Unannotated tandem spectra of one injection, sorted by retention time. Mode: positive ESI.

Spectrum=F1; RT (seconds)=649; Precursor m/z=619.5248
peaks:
287.948	12%
288.935	10%
323.257	31%
324.254	15%
331.951	10%
336.950	7%
353.951	15%
373.952	7%
393.976	17%
413.982	12%
415.984	9%
455.987	17%
475.991	9%
477.988	31%
540.002	100%
558.013	31%
587.494	8%
619.529	78%

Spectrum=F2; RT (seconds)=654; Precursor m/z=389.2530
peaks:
97.066	7%
140.066	5%
162.054	8%
172.142	5%
193.081	5%
198.078	5%
216.133	6%
248.005	5%
256.122	5%
274.171	6%
371.203	5%
387.228	13%
387.275	10%
389.253	100%

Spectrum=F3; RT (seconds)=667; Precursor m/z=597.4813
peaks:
132.993	9%
201.033	6%
237.112	5%
281.962	5%
282.304	6%
300.294	8%
301.290	9%
309.335	6%
310.307	19%
311.318	5%
317.243	8%
328.309	6%
332.953	7%
346.304	6%
365.218	6%
597.483	100%

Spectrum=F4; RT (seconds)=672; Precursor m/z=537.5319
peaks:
95.085	2%
142.904	3%
176.067	4%
186.934	2%
187.032	2%
233.068	2%
234.231	2%
255.256	2%
281.293	12%
282.279	100%
283.284	26%
299.303	12%
300.314	3%
303.979	2%
310.326	2%
319.051	2%
361.005	2%
421.214	2%

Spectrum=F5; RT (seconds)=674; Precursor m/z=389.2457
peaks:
151.047	8%
209.119	6%
209.962	6%
239.064	6%
245.292	6%
252.116	6%
387.234	26%
387.296	8%
389.250	100%

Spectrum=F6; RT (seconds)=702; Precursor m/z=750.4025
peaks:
162.060	5%
180.153	6%
246.082	5%
256.911	6%
259.187	6%
271.092	6%
332.091	7%
334.023	8%
354.968	7%
629.420	7%
709.379	100%
710.383	57%
711.370	61%
712.383	11%

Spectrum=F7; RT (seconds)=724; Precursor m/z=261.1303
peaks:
83.061	4%
105.073	6%
133.975	4%
159.089	4%
160.094	4%
162.103	4%
167.072	4%
174.087	4%
176.109	4%
179.111	6%
189.097	4%
189.125	4%
204.114	7%
209.085	3%
218.108	3%
219.130	3%
224.879	3%
261.129	100%

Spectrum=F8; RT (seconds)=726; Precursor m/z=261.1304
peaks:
123.042	7%
123.112	6%
124.107	5%
134.094	5%
143.088	5%
146.129	6%
161.083	6%
163.087	5%
178.115	6%
189.088	9%
191.158	5%
192.104	6%
202.094	6%
218.177	5%
220.110	6%
220.167	6%
222.135	6%
261.129	100%

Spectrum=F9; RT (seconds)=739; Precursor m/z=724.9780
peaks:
129.096	3%
560.995	3%
582.010	8%
619.939	3%
663.946	5%
665.940	3%
681.958	12%
682.960	3%
683.951	27%
684.955	7%
685.948	10%
701.963	100%
702.970	10%
703.958	49%
704.953	7%
711.954	19%
713.959	6%
724.980	4%

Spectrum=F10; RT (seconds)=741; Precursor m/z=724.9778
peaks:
121.966	3%
540.003	3%
562.027	2%
582.021	9%
622.028	2%
665.943	4%
681.957	13%
683.951	21%
684.951	3%
685.944	7%
685.995	2%
701.961	100%
702.968	13%
703.962	45%
704.958	4%
711.955	19%
713.951	7%
724.981	4%

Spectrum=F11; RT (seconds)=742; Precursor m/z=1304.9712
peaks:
226.118	2%
259.897	2%
266.906	2%
622.040	3%
681.961	4%
683.952	23%
684.956	4%
685.945	3%
686.082	2%
701.963	100%
702.967	18%
703.896	2%
703.959	46%
704.972	2%
705.956	2%
711.958	12%
713.954	7%
1304.974	24%

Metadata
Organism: Mus musculus
Mass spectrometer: impact
Study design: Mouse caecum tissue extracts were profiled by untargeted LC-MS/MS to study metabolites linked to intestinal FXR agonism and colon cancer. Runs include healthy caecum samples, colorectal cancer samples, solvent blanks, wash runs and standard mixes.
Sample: material: caecum tissue; extract: methanol-water (1:1); method: C18 RP-UHPLC, Bruker Maxis Impact, positive ESI; health: healthy
Dataset: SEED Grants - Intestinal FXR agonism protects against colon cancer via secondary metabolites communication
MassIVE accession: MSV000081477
